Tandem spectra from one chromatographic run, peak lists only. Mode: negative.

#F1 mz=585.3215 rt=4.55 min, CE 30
541.0077|32
555.3162|100
567.9999|7
585.3281|99

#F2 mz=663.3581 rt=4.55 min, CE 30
501.9667|45
619.3441|100

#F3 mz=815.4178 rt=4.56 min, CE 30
397.1352|4
559.1901|66
577.1917|16
653.3851|8
815.4161|100

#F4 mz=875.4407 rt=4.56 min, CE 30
559.1911|7
577.1847|2
577.2087|2
815.4260|100
815.4856|3

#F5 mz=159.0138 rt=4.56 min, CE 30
59.0144|100
99.9274|12
116.9270|4

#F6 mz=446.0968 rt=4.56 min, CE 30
96.9614|2
130.0912|6
201.0256|2
217.0138|2
288.0630|4
288.0802|12
446.0940|100

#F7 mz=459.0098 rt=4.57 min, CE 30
130.0608|13
130.0892|19
159.0176|25
174.9897|45
217.0057|83
241.0046|26
298.9933|29
300.9730|39
301.0197|88
314.9698|40
317.0003|100
332.9785|31
372.9537|87
396.8934|34
415.2154|23
415.2242|52
415.2407|63

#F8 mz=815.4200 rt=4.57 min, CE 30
397.1273|1
397.1464|4
559.1870|39
577.1972|17
653.3558|1
815.4270|100

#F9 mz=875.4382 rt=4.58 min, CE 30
559.1823|8
577.2104|2
815.4259|100

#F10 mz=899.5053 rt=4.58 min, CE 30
839.3918|6
839.4285|2
899.5110|100

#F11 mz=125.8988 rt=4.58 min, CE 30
41.9989|100

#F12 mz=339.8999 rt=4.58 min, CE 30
140.9672|28
182.9203|14
248.9750|100

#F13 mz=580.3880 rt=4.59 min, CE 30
173.1011|5
538.3723|14
553.3354|8
553.3831|21
580.3904|100

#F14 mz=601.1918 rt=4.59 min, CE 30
59.0177|15
131.0341|9
323.0896|35
556.9739|100
601.2000|57

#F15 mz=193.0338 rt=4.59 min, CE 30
72.9937|100
130.9473|50

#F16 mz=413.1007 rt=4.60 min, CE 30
59.0137|33
61.9874|100

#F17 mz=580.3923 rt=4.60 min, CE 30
173.1019|5
511.3495|6
522.3431|6
553.3738|28
580.3920|100

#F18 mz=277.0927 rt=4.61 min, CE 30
41.9982|3
59.0158|8
81.0463|2
93.0418|15
94.0288|100
112.0385|34
119.0042|25
124.0418|3
124.0895|11
134.0700|31
148.0855|9
150.0653|12
158.9614|16
170.0690|17
178.0994|7
188.0832|40
214.9772|7
216.9684|11
240.9065|4
250.0825|16
258.9253|49
258.9725|20

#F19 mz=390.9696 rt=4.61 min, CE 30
214.9721|30
312.9371|22
354.9467|100

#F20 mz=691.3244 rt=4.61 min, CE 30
148.0386|2
572.2905|2
590.2813|13
647.3073|80
647.3525|2
689.1286|3
691.3328|100

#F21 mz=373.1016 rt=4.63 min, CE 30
59.0158|17
61.9878|6
65.9985|4
91.0269|5
112.0386|25
116.0697|3
174.9920|2
192.0055|11
221.0479|5
226.0023|2
232.0013|2
233.0284|7
233.0465|11
246.0510|12
246.9313|7
254.9540|20
256.9900|3
272.9113|8
272.9639|36
284.8754|11
285.1982|8
291.0456|22
294.9522|8
310.8552|8
319.0823|100
328.8951|11
329.1751|6
346.1032|9

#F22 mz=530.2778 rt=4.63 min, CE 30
120.0093|9
186.1177|8
202.0186|3
265.1558|7
270.1491|4
398.1996|64
442.2072|17
442.2300|47
442.2437|14
486.2497|100
530.2701|48

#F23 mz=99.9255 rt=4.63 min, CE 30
42.0000|100

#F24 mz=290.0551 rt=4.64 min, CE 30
46.9984|82
148.0396|65
226.0359|100

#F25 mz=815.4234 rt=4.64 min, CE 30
148.0392|5
559.1700|30
559.1913|27
577.1813|12
779.3387|14
815.4124|100

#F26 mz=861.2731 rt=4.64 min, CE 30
730.1920|100
730.2122|9
801.4055|4

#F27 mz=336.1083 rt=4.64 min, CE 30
61.9872|12
275.9459|100

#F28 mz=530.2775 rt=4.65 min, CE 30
258.1519|19
398.2020|100
442.2335|69
486.2487|85
486.2760|21
530.2833|35

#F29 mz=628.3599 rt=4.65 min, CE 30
628.3500|60
628.3727|100
628.4257|12

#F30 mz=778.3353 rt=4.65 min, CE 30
675.3024|36
675.3316|13
687.3331|9
705.3089|100
748.3116|28
778.3365|69

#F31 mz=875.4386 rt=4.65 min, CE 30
559.1866|5
815.4287|100
815.4590|4

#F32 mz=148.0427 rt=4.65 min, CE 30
46.9974|100

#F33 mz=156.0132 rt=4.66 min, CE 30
59.0167|28
60.0163|29
81.9513|100
156.0143|33

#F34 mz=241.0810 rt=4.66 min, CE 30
59.0160|76
61.9882|22
99.9470|25
114.9739|100
141.0084|7
158.9608|86
159.0171|31

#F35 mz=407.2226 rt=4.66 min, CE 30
43.0225|12
59.0142|100

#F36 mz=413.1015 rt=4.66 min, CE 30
59.0142|6
61.9877|100

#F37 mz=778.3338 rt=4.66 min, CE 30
675.2902|100
675.3262|24
687.3262|24
705.2927|30
705.3258|45

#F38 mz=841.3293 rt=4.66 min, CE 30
705.3316|22
778.2957|8
778.3411|100

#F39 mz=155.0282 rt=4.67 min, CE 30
59.0152|100
76.9699|6
79.9576|7
79.9835|2
80.9564|14
94.9853|3

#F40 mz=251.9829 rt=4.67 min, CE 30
59.0152|36
94.9791|45
96.9877|30
156.0125|77
168.0017|100
192.9390|21

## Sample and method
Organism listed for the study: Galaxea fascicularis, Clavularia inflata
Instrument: ABI Sciex 6600 TripleTOF
Study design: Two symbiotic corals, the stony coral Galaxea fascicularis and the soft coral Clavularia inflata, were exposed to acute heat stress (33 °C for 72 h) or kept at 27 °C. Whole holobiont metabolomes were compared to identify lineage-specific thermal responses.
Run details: material: whole coral holobiont; time: 72 h; treatment: control (27 °C); method: HILIC, negative mode
Title: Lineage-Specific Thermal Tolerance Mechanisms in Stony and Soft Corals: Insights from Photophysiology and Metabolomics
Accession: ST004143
